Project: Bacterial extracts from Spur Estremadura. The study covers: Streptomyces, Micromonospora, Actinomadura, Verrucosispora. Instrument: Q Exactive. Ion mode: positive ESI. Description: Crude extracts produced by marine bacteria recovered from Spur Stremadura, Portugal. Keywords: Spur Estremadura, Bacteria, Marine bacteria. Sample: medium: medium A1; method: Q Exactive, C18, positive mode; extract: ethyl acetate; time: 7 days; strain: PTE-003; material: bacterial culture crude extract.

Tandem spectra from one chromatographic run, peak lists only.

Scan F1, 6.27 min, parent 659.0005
98.9845=100
174.9920=19
176.9889=17
252.9968=12
250.9998=4
254.9938=4
329.0048=3
331.0018=3

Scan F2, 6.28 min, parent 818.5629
358.2548=100
818.5668=77
161.0960=20
175.1117=19
189.1273=11
245.1899=10
357.2585=10
459.3014=6
346.2368=6
359.2587=6
147.0803=5
274.1609=5
234.1286=2
288.1766=2
203.1426=2

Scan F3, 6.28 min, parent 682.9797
352.9840=100
350.9871=34
354.9813=33
98.9845=14
274.9790=13
139.0154=9
276.9763=9
87.0444=4
353.9875=3
351.9895=3
174.9922=3
175.1121=2

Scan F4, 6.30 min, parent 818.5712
358.2550=100
818.5676=80
175.1117=22
161.0960=22
189.1274=13
245.1897=10
357.2585=9
147.0804=8
459.3023=8
346.2383=7
359.2589=6
109.0288=5
274.1612=5
203.1443=3
234.1313=3
288.1787=2
121.0653=2

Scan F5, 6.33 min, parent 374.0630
98.9846=100
261.1848=32
107.0495=30
174.9921=23
191.1066=17
176.9890=14
252.9970=14
177.0910=13
268.1331=8
162.0912=8
329.0051=7
250.9998=7
205.1223=4
161.0960=3
175.1118=3
144.0807=3
163.0755=2

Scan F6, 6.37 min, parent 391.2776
374.2498=100
261.1847=73
177.0909=27
346.2547=17
149.0233=16
191.1065=13
233.1898=13
114.0723=7
205.1221=7
149.0960=7
309.2572=7
355.2627=5
163.0753=4
262.1880=3
145.1010=3
220.1138=2
163.1116=2
373.2749=2

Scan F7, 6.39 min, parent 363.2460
363.2501=100
346.2546=88
233.1897=84
149.0960=31
114.0722=27
163.1115=22
220.1137=15
177.1272=4
234.1930=4
135.0804=2
202.1030=2
107.0493=2

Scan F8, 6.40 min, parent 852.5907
358.2549=100
705.5014=44
419.3076=17
663.4907=16
434.2904=12
161.0961=12
175.1117=11
461.3184=10
357.2583=7
87.0446=6
189.1273=6
245.1898=6
392.2794=5
147.0804=3
274.1608=3

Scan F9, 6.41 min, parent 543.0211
139.0154=100
98.9846=18
215.0233=14
217.0203=5
291.0312=2
293.0282=2

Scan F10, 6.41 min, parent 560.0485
139.0153=100
215.0232=18
98.9845=15
217.0202=6
291.0310=5
293.0281=5
543.0212=2
174.9920=2

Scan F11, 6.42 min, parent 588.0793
139.0154=100
215.0233=21
98.9846=14
293.0283=7
217.0203=7
291.0312=7
543.0215=4
174.9921=2
467.0132=2

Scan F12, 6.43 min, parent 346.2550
233.1898=100
114.0723=38
149.0960=36
163.1116=36
346.2548=35
220.1138=14
98.9845=14
177.1273=10
135.0804=7
121.0649=5
234.1931=5
107.0494=4
174.9920=3
202.1031=2
191.1428=2

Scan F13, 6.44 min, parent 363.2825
233.1896=100
346.2546=95
114.0722=31
149.0959=27
163.1115=24
220.1137=17
177.1272=7
135.0803=4
234.1929=4
121.0648=3
107.0493=2
202.1030=2

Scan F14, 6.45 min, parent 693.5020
358.2548=100
693.5012=59
161.0960=31
175.1117=26
546.4119=22
461.3181=19
189.1273=15
245.1898=10
147.0803=10
247.2055=9
231.1741=9
300.2128=9
392.2790=7
346.2554=6
233.1897=6
357.2579=5
314.2285=5
434.2896=5

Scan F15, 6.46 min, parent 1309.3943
365.1205=100
1309.3938=55
149.0233=43
347.1100=36
129.0523=33
601.1897=33
193.0496=31
583.1781=22
277.0685=16
89.0602=12
837.2573=11
194.0534=9
150.0272=9
819.2471=7
282.1056=5
281.1019=4
1055.3090=4
749.2025=4

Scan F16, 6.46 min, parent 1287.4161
149.0233=100
193.0495=93
237.0756=34
281.1018=33
89.0602=30
473.1444=14
133.0860=12
263.0913=4
517.1710=3
325.1287=3
175.0387=3
115.0756=2
709.2109=2
121.0286=2

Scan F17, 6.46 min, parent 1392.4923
149.0233=100
193.0495=79
89.0602=46
281.1017=34
237.0756=27
133.0860=22
473.1442=10
263.0916=5
115.0755=4
175.0390=4
325.1291=4
517.1690=3
709.2114=3
201.0534=3
177.1120=3
147.0439=2
121.0284=2

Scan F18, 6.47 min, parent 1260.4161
149.0233=100
193.0496=99
281.1019=47
237.0757=37
89.0602=32
473.1441=15
133.0860=13
517.1700=7
263.0919=4
325.1277=3
115.0754=3
709.2117=3
175.0389=2
429.1176=2
177.1125=2

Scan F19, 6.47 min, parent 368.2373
368.2368=100
98.9846=76
174.9921=21
251.0000=8
255.1718=5
87.0445=2
309.2793=2
327.0068=2

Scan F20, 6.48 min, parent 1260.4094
149.0232=100
193.0495=95
281.1017=43
237.0755=34
89.0602=31
133.0859=14
473.1441=13
517.1698=5
115.0754=3
263.0912=3
325.1281=2
429.1141=2
177.1121=2

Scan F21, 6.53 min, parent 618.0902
139.0154=100
98.9845=20
215.0233=18
217.0202=6
291.0310=4
293.0281=4
174.9921=4
273.0651=3
349.0733=3
197.0573=3
601.0626=3
351.0700=2

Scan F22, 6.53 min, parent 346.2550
233.1898=100
114.0723=38
346.2548=33
98.9846=26
149.0961=22
135.0804=21
121.0649=14
220.1139=13
163.1115=12
177.1273=10
174.9920=6
234.1936=4
107.0495=4
176.9888=3
252.9972=3

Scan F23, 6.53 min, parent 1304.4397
149.0233=100
193.0495=85
89.0602=35
281.1018=33
237.0755=29
133.0859=13
473.1440=13
517.1697=5
263.0915=4
709.2112=3
175.0387=3
325.1289=3
115.0759=2
87.0445=2

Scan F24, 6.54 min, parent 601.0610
139.0154=100
98.9846=25
215.0233=16
217.0203=5
174.9921=4
293.0283=3
197.0575=3
291.0312=2
273.0648=2

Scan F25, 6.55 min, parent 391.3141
346.2548=100
233.1898=92
114.0723=27
220.1138=19
149.0233=17
135.0804=16
120.0445=12
149.0961=12
107.0495=9
121.0649=8
285.1231=6
163.1116=6
98.9846=4
234.1935=4
177.1272=4
391.3111=4
374.2500=4
105.0339=3

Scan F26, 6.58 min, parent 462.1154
98.9845=100
139.0154=61
135.0571=57
137.0541=28
174.9921=26
252.9968=20
445.0885=17
193.0990=14
176.9889=13
215.0233=11
77.0159=11
250.9997=10
195.0957=7
79.0129=6
293.0287=5
217.0200=5
101.0965=3
357.2572=3

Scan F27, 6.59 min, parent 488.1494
135.0571=100
98.9846=90
174.9921=43
139.0154=36
251.0000=34
193.0989=29
443.0915=25
77.0158=12
215.0234=12
376.2268=8
161.0961=8
175.1116=7
291.0313=6
350.2680=5
393.2853=4
435.2928=4
351.2733=4
309.0406=4

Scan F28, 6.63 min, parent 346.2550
233.1898=100
98.9846=46
135.0804=42
346.2548=35
114.0723=30
121.0649=30
149.0961=25
220.1138=22
174.9921=11
163.1116=10
176.9891=5
177.1273=5
252.9967=5
107.0494=4
234.1931=4
181.0859=4
153.0909=3
199.0966=3

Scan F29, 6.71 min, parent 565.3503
376.2483=100
175.1117=82
161.0961=79
348.2532=78
245.1899=47
316.2269=40
189.1273=40
190.1073=30
330.2426=22
147.0804=19
87.0446=12
203.1431=11
130.0863=8
565.3486=8
334.2374=6
227.1791=5
306.2430=5
133.1012=5

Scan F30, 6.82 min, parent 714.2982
227.0832=100
135.0804=75
511.2243=26
107.0494=9
157.1221=5
173.0963=3
325.1797=3
115.0756=2

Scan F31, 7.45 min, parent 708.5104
495.2657=100
607.3908=56
551.3284=54
439.2031=53
663.4535=48
383.1405=26
327.0779=11
100.0761=3

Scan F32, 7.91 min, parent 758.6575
129.0547=100
147.0651=83
111.0443=52
101.0601=27
259.1904=21
371.3156=19
241.1796=12
100.0760=7
89.0602=6
87.0446=4
83.0496=4
133.0860=4
117.0913=3
115.0758=2

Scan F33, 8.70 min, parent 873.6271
455.3131=100
441.2975=85
100.0761=24
86.0605=6
117.0914=5
115.0757=4
99.0810=3
315.1568=3
87.0446=2

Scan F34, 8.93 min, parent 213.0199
162.9926=100
213.0195=67
148.9770=24
186.0086=7
148.9436=4
144.9817=3
130.9329=3

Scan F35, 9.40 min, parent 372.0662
98.9846=100
174.9919=41
250.9997=24
129.0545=22
306.3019=14
111.0443=14
147.0651=14
101.0600=12
130.0581=10
306.3324=10
327.0076=10
112.0473=8
306.2664=7
306.2208=5
148.0686=5
90.9771=5
242.8667=4
147.9115=4

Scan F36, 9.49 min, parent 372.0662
98.9846=100
174.9922=43
251.0003=24
147.0650=14
129.0547=13
111.0444=10
327.0071=9
101.0600=7
148.0688=5
309.0705=4
129.8890=3
184.8306=3

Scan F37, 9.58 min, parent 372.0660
98.9846=100
174.9921=38
251.0000=23
129.0547=11
111.0443=11
327.0088=11
101.0599=8
147.0649=8
306.3503=8
306.3194=7
90.9767=7
148.0678=5
130.0583=4
306.2810=4
112.0477=3
280.3327=3
235.1815=3
92.0571=3

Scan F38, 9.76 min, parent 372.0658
98.9845=100
174.9921=33
251.0001=18
129.0547=12
327.0063=11
306.3104=8
147.0646=8
111.0442=7
306.3431=6
101.0601=5
90.9767=4
306.2731=4
190.1899=3

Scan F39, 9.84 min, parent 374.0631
98.9845=100
174.9922=29
176.9889=15
252.9969=11
251.0000=10
90.9771=8
329.0073=8
128.8425=3
82.0153=3

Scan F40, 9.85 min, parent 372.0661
98.9846=100
174.9922=39
251.0003=19
306.3344=10
129.0543=10
327.0079=9
147.0653=7
111.0443=6
306.3029=6
90.9771=5
148.0681=5
306.3629=5
101.0602=4
325.8759=3
310.7700=3

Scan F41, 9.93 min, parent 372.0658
98.9846=100
174.9920=40
250.9998=28
306.3322=10
129.0548=10
147.0649=8
111.0442=7
306.3628=6
327.0054=6
306.2993=5
90.9768=5
130.0584=5
101.0602=3
314.1756=3
325.8747=3
150.8237=3
201.0056=3

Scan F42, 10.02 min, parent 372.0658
98.9845=100
174.9921=42
250.9992=19
327.0073=10
129.0544=9
306.3508=9
111.0443=8
306.3179=6
90.9771=5
147.0650=5
306.3786=4
277.8381=3
306.2712=3
135.8264=3
83.0847=3
112.0476=3
356.8528=3
77.9627=3

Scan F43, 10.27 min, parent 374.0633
98.9846=100
174.9921=24
176.9889=11
252.9975=11
251.0011=9
90.9771=9
329.0048=8
100.1252=3
92.0626=3
177.1421=3

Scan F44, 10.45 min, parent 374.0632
98.9845=100
174.9918=29
252.9970=19
176.9892=17
250.9997=10
90.9771=9
329.0032=9
347.7597=4
187.0916=4
123.9693=4

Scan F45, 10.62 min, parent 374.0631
98.9847=100
174.9926=28
252.9971=18
90.9771=10
251.0007=9
329.0049=8
176.9899=7
154.1827=5
123.9783=4
130.0857=4
86.9846=4

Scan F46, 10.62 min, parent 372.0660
98.9846=100
174.9923=41
251.0006=25
306.3751=18
306.3346=14
327.0082=10
90.9769=8
129.0549=8
101.0598=6
147.0641=5
306.2881=4

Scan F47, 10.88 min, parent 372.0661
98.9847=100
174.9919=37
250.9987=20
306.3035=15
306.2644=12
111.0445=12
129.0549=8
90.9769=7
101.0602=6
325.8752=6
147.0652=6
327.0081=5
112.9152=4
306.2160=4
348.0800=4
219.7817=4

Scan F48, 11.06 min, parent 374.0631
98.9846=100
174.9925=27
252.9974=19
176.9898=12
329.0063=11
90.9772=10
251.0005=7
255.9241=5
341.1679=4
240.7512=4

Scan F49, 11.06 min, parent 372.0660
98.9846=100
174.9920=35
250.9998=23
306.3468=14
129.0540=8
327.0074=8
90.9770=8
147.0650=7
111.0442=5
142.8167=5
276.9063=4
316.0011=4
80.8724=4
277.1547=4

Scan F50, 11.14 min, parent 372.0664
98.9846=100
174.9920=42
250.9998=24
306.3590=16
327.0081=9
129.0546=8
306.3108=6
147.0654=6
188.8023=5
280.0901=5
78.9803=5

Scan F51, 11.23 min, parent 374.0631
98.9846=100
174.9918=25
252.9967=17
329.0040=15
176.9891=13
251.0007=13
90.9771=11
327.8670=6
236.9080=6
202.0433=6
83.8746=5
358.0458=4

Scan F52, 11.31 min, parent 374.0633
98.9846=100
174.9920=32
90.9773=18
176.9892=13
252.9973=9
182.0195=7
329.0045=7
251.0004=7
229.9893=6

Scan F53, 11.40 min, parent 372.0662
98.9846=100
174.9920=42
250.9995=22
90.9771=10
306.3625=9
129.0547=7
327.0074=7
111.0446=6
325.8756=6
348.8324=5
280.0582=5

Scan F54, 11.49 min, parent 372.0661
98.9846=100
174.9917=39
251.0000=22
327.0077=12
129.0547=11
90.9770=9
306.3452=8
111.0442=8
147.0650=7
332.9990=5
185.9040=5
90.9825=5
75.9756=4

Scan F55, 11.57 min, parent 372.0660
98.9845=100
174.9919=28
250.9991=26
306.3772=18
327.0074=14
101.0598=6
111.0444=6
90.9769=6
252.2749=5

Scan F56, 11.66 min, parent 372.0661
98.9845=100
174.9923=35
306.3003=22
251.0003=16
306.3364=13
306.2509=8
101.0601=7
306.3635=6
120.1564=5
196.0318=5
366.3822=5

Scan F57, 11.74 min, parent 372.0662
98.9845=100
174.9919=36
251.0001=24
306.3451=8
129.0543=7
148.0692=7
111.0444=7
90.9770=6
327.0053=6
131.8228=6
278.2088=5
156.0582=5
200.0174=4
171.8006=4

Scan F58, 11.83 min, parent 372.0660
98.9846=100
174.9923=37
251.0000=23
306.3735=10
90.9770=9
327.0060=8
147.0652=7
93.0512=5
282.2068=5
112.9596=5
210.9676=4
89.9880=4

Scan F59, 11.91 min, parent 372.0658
98.9846=100
174.9922=38
251.0000=24
306.3799=19
90.9771=10
129.0550=9
111.0447=8
327.0080=8
236.8962=5
306.3338=5

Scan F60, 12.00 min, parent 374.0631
98.9846=100
174.9926=23
176.9893=18
90.9770=13
329.0043=13
252.9960=11
250.9993=7
84.8654=6
370.0677=5
101.0617=5
142.9781=4

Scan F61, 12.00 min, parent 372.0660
98.9846=100
174.9924=28
250.9996=19
129.0549=9
90.9769=8
147.0654=7
327.0078=7
101.0603=5
187.1273=4
125.8330=4
230.2281=4
126.0969=4
